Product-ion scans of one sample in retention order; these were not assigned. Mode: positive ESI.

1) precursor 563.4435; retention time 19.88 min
mz  Rel. Int.
57.0707  100
69.0706  95
83.0864  52
109.1013  46
209.1178  90
336.2607  41
343.7730  46
386.9030  47
483.7505  47
507.2831  47
538.7502  42

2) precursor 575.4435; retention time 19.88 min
mz  Rel. Int.
53.4803  6
56.3738  5
64.5644  6
71.3547  100
81.0707  5
84.0463  6
97.7030  14
111.8056  6
476.8651  6

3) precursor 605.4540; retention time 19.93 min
mz  Rel. Int.
55.0551  85
57.0707  61
67.0551  67
69.0707  65
71.0860  62
81.0704  98
83.0862  71
85.1018  47
95.0857  100
105.1119  35
109.1012  56
131.8761  38
419.0461  50

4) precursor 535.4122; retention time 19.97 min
mz  Rel. Int.
81.0707  100
116.8787  84
125.9877  85
213.9372  89
258.2183  83
355.1098  87
423.9917  87
458.2593  93
520.8494  91

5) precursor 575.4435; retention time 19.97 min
mz  Rel. Int.
60.4109  6
71.3534  100
76.1963  6
97.7037  14
97.7097  13
112.8971  5
296.8625  6
350.9233  6

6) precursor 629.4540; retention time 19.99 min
mz  Rel. Int.
166.9163  45
319.1401  43
373.2821  100

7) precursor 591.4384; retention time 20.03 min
mz  Rel. Int.
57.0707  100
95.0861  61
345.3353  57
370.2359  58
413.2897  63

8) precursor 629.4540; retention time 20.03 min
mz  Rel. Int.
61.9751  43
89.0601  50
94.8771  50
98.0150  43
263.2775  44
342.4144  45
373.2813  100

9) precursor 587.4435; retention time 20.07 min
mz  Rel. Int.
69.0576  84
80.9483  89
157.1036  88
447.1550  100
471.8672  87
536.8075  81
565.9706  89

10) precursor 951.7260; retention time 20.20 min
mz  Rel. Int.
67.0549  57
71.0863  41
79.8842  30
81.0705  43
86.0970  97
146.9819  100
249.0191  34
261.8560  35
717.2740  46
759.0319  52

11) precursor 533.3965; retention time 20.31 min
mz  Rel. Int.
51.0473  29
55.0186  96
57.0706  43
89.0063  35
131.8969  27
143.0155  83
234.2874  29
263.1639  100
271.9253  32

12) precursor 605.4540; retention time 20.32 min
mz  Rel. Int.
52.0574  29
55.0552  34
57.0708  66
69.0707  100
95.0864  52
109.1015  38
418.2719  33

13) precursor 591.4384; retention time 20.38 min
mz  Rel. Int.
55.0551  85
69.0709  100
70.9617  62
85.1021  79
120.0963  70

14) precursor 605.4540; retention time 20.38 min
mz  Rel. Int.
57.0706  100
60.9634  61
69.0705  76
95.0863  73
109.1013  91
240.7259  63
250.0362  67
345.7630  71
467.1219  73

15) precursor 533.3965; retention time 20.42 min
mz  Rel. Int.
55.0187  70
57.0706  52
65.0387  29
77.9801  35
89.0601  50
107.0488  39
143.0161  39
263.1635  100
276.2076  39

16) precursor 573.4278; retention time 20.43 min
mz  Rel. Int.
56.0371  59
88.1072  71
124.1511  74
179.1063  76
439.0423  100
500.7559  86

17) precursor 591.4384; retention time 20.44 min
mz  Rel. Int.
67.9753  78
86.9388  80
109.1015  100
205.8771  88
260.2258  86
347.3777  89
564.7318  86

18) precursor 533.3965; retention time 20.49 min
mz  Rel. Int.
55.0186  41
143.0163  36
178.1595  27
263.1632  100
412.4687  35
499.1759  37
528.8096  28

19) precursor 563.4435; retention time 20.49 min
mz  Rel. Int.
57.0708  58
69.0706  67
81.0704  70
83.0867  68
195.0989  100
237.9240  51

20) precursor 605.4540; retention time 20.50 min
mz  Rel. Int.
57.0707  78
67.0549  41
69.0706  96
71.0858  30
81.0705  100
83.0861  43
93.8597  31
95.0859  73
109.1014  38
198.9293  26
494.9177  34

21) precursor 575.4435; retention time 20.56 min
mz  Rel. Int.
57.0705  96
67.0548  88
81.0703  100
281.3063  67

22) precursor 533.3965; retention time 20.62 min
mz  Rel. Int.
55.0188  33
57.0709  30
73.9004  23
97.9966  24
107.9208  25
237.2643  22
263.1633  100
287.8129  23
306.8329  27
391.0577  22
421.3571  31

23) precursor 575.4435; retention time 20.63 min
mz  Rel. Int.
50.9337  27
54.9682  28
55.0552  43
57.0706  71
67.0550  83
69.0705  65
81.0706  82
83.0861  58
95.0860  100
109.1015  45
293.0278  31
313.0507  32
357.7339  35
383.8284  36

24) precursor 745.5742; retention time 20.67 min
mz  Rel. Int.
60.0816  6
67.0551  1
69.0707  1
71.0737  2
81.0704  2
86.0970  28
87.1004  2
95.0859  2
104.1074  3
124.9999  15
184.0732  100
185.0766  6
228.0202  1
377.2274  1

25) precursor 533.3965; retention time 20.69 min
mz  Rel. Int.
64.0606  31
81.8977  32
95.0861  30
107.0492  33
200.9114  35
244.0420  37
263.1632  100
340.0889  30
485.7593  40

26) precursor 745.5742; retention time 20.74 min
mz  Rel. Int.
60.0816  6
69.0706  2
71.0737  2
71.0859  2
81.0706  2
86.0969  26
95.0862  2
98.9853  2
104.1072  3
124.9999  18
184.0731  100
185.0767  7
282.1954  2
595.1554  2

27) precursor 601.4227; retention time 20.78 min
mz  Rel. Int.
52.9029  49
57.0706  100
71.0861  55
81.0703  62
95.0860  66
259.9074  50
557.3972  52

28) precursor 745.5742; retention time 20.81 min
mz  Rel. Int.
60.0817  8
71.0734  3
75.0307  3
86.0970  28
124.9998  10
164.8244  4
184.0731  100
185.0761  9
190.9606  3
227.7771  4
469.7837  3
745.5751  3

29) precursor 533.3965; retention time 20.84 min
mz  Rel. Int.
55.0188  36
67.0579  30
95.0858  38
107.0501  31
107.0720  27
134.1608  30
153.9868  29
158.8850  28
263.1638  100
271.8460  31
501.0097  31
508.4769  38

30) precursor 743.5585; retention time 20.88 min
mz  Rel. Int.
59.9331  5
93.1170  5
95.0862  6
227.7852  11
237.0680  6
357.2046  10
375.2139  100
520.2689  7
671.1860  6
743.5593  17

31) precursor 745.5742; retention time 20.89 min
mz  Rel. Int.
60.0816  10
67.0550  9
69.0709  10
86.0968  24
95.1122  7
125.0001  13
165.9036  6
184.0729  100
185.0766  11
227.7675  11
377.2260  10
407.1292  6
552.7208  7
658.7589  7

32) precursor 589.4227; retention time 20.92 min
mz  Rel. Int.
86.0051  23
193.0129  93
193.0441  25
313.8109  28
319.1535  100
325.8782  25

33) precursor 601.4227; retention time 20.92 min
mz  Rel. Int.
55.0551  64
57.0707  73
67.0550  61
69.0706  48
81.0705  82
83.0862  46
89.0603  40
93.0039  28
95.0860  100
109.1014  51
223.0887  27
310.2732  26

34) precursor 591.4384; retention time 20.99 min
mz  Rel. Int.
57.0706  55
67.0549  53
69.0707  62
71.0863  100
85.1016  58
95.0862  73
110.9079  45
399.9434  52
434.8005  41

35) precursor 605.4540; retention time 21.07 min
mz  Rel. Int.
57.0707  59
64.9837  26
69.0711  33
81.0707  28
86.8991  23
151.9568  27
271.1889  25
368.8267  27
517.4611  100

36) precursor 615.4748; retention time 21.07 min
mz  Rel. Int.
64.9079  51
78.9907  43
89.0602  100
95.0858  75
175.9606  51
193.1893  48
267.1174  52
278.2919  51
327.6603  54
347.7740  54
357.9797  65

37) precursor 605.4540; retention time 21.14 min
mz  Rel. Int.
57.0708  74
69.0705  38
88.0750  25
173.0167  23
219.8226  23
265.1781  44
459.5593  26
517.4611  100

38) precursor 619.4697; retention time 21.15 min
mz  Rel. Int.
57.0705  47
67.0549  71
69.0706  76
81.0703  44
83.0860  75
95.0858  100
97.1010  53
109.1013  45
123.1162  60
135.1161  39
137.1327  47
305.1651  35
613.4844  46

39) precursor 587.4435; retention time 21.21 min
mz  Rel. Int.
51.9618  81
53.9058  86
95.0864  100
378.9669  98

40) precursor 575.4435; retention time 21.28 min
mz  Rel. Int.
54.0331  48
55.0552  64
57.0708  100
67.0551  68
71.0861  61
81.0707  83
95.0860  62
142.9469  51
232.9271  54

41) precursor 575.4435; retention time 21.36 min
mz  Rel. Int.
57.0708  68
81.0708  59
95.0860  100
123.1315  52
132.9020  53
198.1944  54
244.8849  54
345.2807  54
433.4799  51
460.9043  58

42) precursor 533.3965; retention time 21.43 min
mz  Rel. Int.
55.0187  42
57.0707  100
73.0293  45
107.0497  41
134.1521  31
263.1649  68
486.2119  34

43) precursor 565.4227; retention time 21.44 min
mz  Rel. Int.
57.0708  4
61.0769  2
66.0778  1
71.0861  3
95.0861  2
121.9937  1
281.2947  16
282.2787  96
299.3044  2
309.3262  17
310.3100  100
327.3361  3
347.6684  1
553.7792  1

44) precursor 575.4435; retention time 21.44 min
mz  Rel. Int.
54.0570  39
71.0864  46
81.0704  70
95.0858  100
109.1020  52
156.9951  43
294.1386  47
339.9370  56
347.1184  39
451.0637  44

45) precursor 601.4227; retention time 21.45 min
mz  Rel. Int.
57.0708  74
67.0551  51
69.0705  60
81.0706  71
83.0860  61
95.0863  48
105.0697  42
109.1013  72
133.0862  62
233.1141  100
247.8017  53
307.7949  46

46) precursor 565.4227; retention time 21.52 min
mz  Rel. Int.
57.0708  3
61.0767  3
67.0548  1
71.0863  2
85.1016  1
95.0859  3
109.1018  2
187.1350  1
281.2943  15
282.2788  100
299.3058  3
309.3259  15
310.3100  98
327.3378  3

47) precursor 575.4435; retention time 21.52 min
mz  Rel. Int.
57.0708  75
64.9424  70
67.0550  73
69.0707  75
71.0863  78
75.9368  74
81.0704  100
109.1014  73
139.9217  63
148.9656  69
230.9811  85

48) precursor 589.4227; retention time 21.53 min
mz  Rel. Int.
67.0550  22
81.0708  34
95.0855  21
101.9602  21
112.1027  23
181.9646  25
221.1144  100

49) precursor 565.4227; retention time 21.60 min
mz  Rel. Int.
57.0708  6
71.0862  4
281.2949  17
282.2789  98
309.3260  12
310.3100  100

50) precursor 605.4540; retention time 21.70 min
mz  Rel. Int.
57.0707  100
71.0861  42
74.0971  99
95.0860  70
324.4040  30
370.0672  32

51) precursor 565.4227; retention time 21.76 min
mz  Rel. Int.
57.0706  21
71.0863  20
95.0861  16
123.9751  15
165.0548  17
177.1109  15
282.2799  98
310.3103  100
424.4654  15
518.0425  16

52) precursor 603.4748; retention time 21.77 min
mz  Rel. Int.
67.0552  93
69.0708  81
79.9637  48
81.0702  98
95.0859  100
181.9950  53
405.2327  51

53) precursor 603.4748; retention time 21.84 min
mz  Rel. Int.
55.0551  73
57.0706  58
65.0066  42
67.0551  48
69.0706  71
81.0705  63
83.0857  50
93.0709  42
94.0521  42
95.0863  100
109.1018  44
254.1087  42
299.1032  45
313.6901  51

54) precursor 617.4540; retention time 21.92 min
mz  Rel. Int.
63.0319  46
86.0971  100
86.9094  69

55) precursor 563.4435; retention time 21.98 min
mz  Rel. Int.
57.0706  55
81.0705  34
95.0859  61
107.0493  41
119.0870  39
149.1917  33
194.1252  34
199.0222  37
209.1173  100
262.2213  38
301.8751  34
509.9880  35
514.9923  35

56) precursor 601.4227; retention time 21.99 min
mz  Rel. Int.
52.0425  46
63.0485  55
89.0606  100
156.9317  48
181.0127  59
429.7364  63

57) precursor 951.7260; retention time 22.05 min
mz  Rel. Int.
95.0855  82
97.1016  100
130.8668  78
176.2002  82
204.1952  85
221.8413  91
225.1154  76
227.1991  99
395.9648  94
669.4669  92
728.5401  92

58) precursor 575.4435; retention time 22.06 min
mz  Rel. Int.
95.0861  100
112.9813  49
118.8447  62
536.0084  70

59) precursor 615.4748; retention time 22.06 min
mz  Rel. Int.
53.0565  58
57.0709  87
71.0864  90
84.9118  84
89.0603  84
202.8544  66
206.2119  67
298.7896  64
335.1503  100
592.7355  70

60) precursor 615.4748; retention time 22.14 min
mz  Rel. Int.
79.9554  60
84.9117  87
89.0604  100
497.5491  74

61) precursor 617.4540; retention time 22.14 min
mz  Rel. Int.
58.9758  23
69.0707  38
86.0970  100
127.9703  30
151.0250  25

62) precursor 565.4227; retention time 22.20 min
mz  Rel. Int.
57.0707  81
67.0551  72
69.0707  35
71.0863  57
81.0705  78
83.0857  37
85.1018  79
95.0859  70
96.8868  36
109.1016  53
282.2790  100
310.3108  91
345.9448  34

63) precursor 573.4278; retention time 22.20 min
mz  Rel. Int.
63.0630  98
81.0702  91
112.9744  89
227.1625  98
430.8024  94
545.9014  100

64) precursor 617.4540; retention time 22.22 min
mz  Rel. Int.
69.0704  44
86.0968  100
95.0854  35
213.8583  34
259.8344  32
268.0972  35
275.7870  41
334.8685  29
493.8315  38

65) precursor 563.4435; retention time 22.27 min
mz  Rel. Int.
57.0708  100
69.0709  44
71.0861  43
81.0706  87
107.0491  99
142.9378  40
149.0599  53
150.1586  38
209.1171  96
451.2188  44
487.4071  44

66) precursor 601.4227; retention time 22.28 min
mz  Rel. Int.
66.9486  37
71.0866  49
89.0601  100
177.8912  39
246.0839  35
300.8482  36
319.9032  40
427.5114  47
466.1925  42
499.3557  38

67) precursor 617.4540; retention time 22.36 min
mz  Rel. Int.
76.9505  31
86.0970  100
97.0451  28
362.2090  28
591.2191  33

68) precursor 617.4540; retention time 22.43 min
mz  Rel. Int.
67.9922  31
69.0704  34
86.0968  100
231.8950  29
391.3897  33
563.6417  33
590.1241  43

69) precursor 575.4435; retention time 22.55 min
mz  Rel. Int.
95.0855  94
136.0691  94
141.9219  76
319.8399  100
402.0497  98

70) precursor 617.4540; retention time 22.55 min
mz  Rel. Int.
67.0549  49
69.0704  55
81.0705  40
86.0969  100
95.0859  55
106.9618  37
339.2300  40

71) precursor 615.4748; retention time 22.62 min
mz  Rel. Int.
75.0348  39
84.9117  90
89.0602  100
283.1949  54

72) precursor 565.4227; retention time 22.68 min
mz  Rel. Int.
57.0707  100
69.0708  54
71.0862  80
83.8913  44
95.0860  50
254.1624  36
282.2788  100
310.3107  96
389.0398  57
494.3580  46

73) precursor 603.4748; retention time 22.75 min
mz  Rel. Int.
55.0551  37
57.0708  34
67.0551  60
69.0707  100
81.0705  83
83.0861  63
95.0859  61
97.1016  53
107.0860  44
109.1015  51
152.8952  31
167.8150  30
439.4529  33
480.1388  34

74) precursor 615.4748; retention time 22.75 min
mz  Rel. Int.
89.0602  100
140.9471  40
213.7764  43
264.2145  41
274.7706  46
316.3438  57
387.7959  44

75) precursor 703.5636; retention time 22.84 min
mz  Rel. Int.
69.0709  4
95.0860  8
120.8989  5
123.1171  5
184.0733  10
235.1304  6
318.7571  5
335.2188  100
703.5616  21

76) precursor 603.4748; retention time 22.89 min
mz  Rel. Int.
67.0550  42
67.9044  30
69.0706  90
81.0705  66
83.0730  31
83.0857  34
89.0604  36
95.0859  100
97.1014  34
109.1015  38
128.1601  27
217.2075  32

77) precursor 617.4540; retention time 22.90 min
mz  Rel. Int.
57.0164  28
61.0253  30
81.9183  33
86.0970  100
87.9381  34
213.9205  33
281.9319  30
424.2161  27
457.3861  34
524.2155  34

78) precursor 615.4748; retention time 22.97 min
mz  Rel. Int.
57.0708  67
84.9118  54
89.0600  100
101.0065  44
263.7624  49
481.1196  49
588.3434  51

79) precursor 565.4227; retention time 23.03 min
mz  Rel. Int.
57.0707  100
71.0862  74
85.0654  40
95.0857  75
159.9224  49
220.1536  52
282.2799  90
306.6966  47
310.3083  96

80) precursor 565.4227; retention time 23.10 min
mz  Rel. Int.
57.0707  60
71.0861  73
85.1018  47
89.0599  43
95.0860  96
282.2789  100
310.3101  78
342.2205  53
563.2963  50

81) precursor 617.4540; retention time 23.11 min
mz  Rel. Int.
58.9564  46
86.0968  59
95.0861  84
133.8702  57
262.2522  100
385.3933  61

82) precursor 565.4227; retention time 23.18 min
mz  Rel. Int.
52.0655  45
57.0707  100
67.0553  47
95.0858  60
125.1342  46
282.2773  61
310.3107  92
447.4191  51

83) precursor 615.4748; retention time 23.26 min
mz  Rel. Int.
57.0707  100
71.0863  79
85.1022  46
89.0603  69
95.0858  60
133.0849  40
135.1206  33
140.1039  32
444.9039  38

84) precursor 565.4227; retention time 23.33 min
mz  Rel. Int.
57.0707  100
59.0583  43
69.0708  85
69.8954  42
71.0862  87
81.0707  38
95.0859  94
107.8698  41
136.1253  38
188.0978  42
217.2164  39
282.2792  88
310.3101  80

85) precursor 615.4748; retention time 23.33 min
mz  Rel. Int.
57.0707  70
62.9849  55
69.0705  65
71.0862  86
81.0706  82
85.1016  58
89.0602  100
118.9069  61
247.1308  73
355.9120  86
403.9475  70
422.2286  63
466.9679  65
605.7855  61

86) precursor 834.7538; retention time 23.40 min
mz  Rel. Int.
67.0550  62
69.0708  82
71.0862  89
81.0706  100
83.0860  57
91.0580  84
93.0706  42
95.0861  69
97.1018  39
107.0857  34
184.0739  50
254.9543  35
268.9776  35
700.9432  35

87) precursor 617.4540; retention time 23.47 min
mz  Rel. Int.
74.8898  32
81.0706  43
86.0968  100
95.0861  36
290.9932  34
292.2577  31
293.7183  32
503.5196  33
511.6053  33

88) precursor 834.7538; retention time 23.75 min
mz  Rel. Int.
69.0707  38
71.0864  47
81.0706  51
91.0580  100
95.0864  63
109.1019  55
131.9651  37
163.9043  32
167.0552  42
184.0723  45
340.3917  37
355.3409  38

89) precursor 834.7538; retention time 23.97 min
mz  Rel. Int.
67.0550  59
69.0707  59
81.0704  74
91.0580  85
95.0861  100
123.1168  40
184.0732  71
299.0610  45
346.9776  34
669.7070  37
778.3135  39

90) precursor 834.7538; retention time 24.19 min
mz  Rel. Int.
67.0550  52
69.0707  45
91.0581  100
184.0729  51
189.8375  38
380.3271  41
590.2684  41

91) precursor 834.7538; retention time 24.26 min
mz  Rel. Int.
81.0705  73
91.0580  53
95.0858  69
184.0733  100
217.9018  52
332.8708  63
517.5004  66
535.5613  52

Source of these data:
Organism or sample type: Homo sapiens
Acquired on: Q Exactive Plus
Extract: MTBE/methanol
Material: blood plasma
Study: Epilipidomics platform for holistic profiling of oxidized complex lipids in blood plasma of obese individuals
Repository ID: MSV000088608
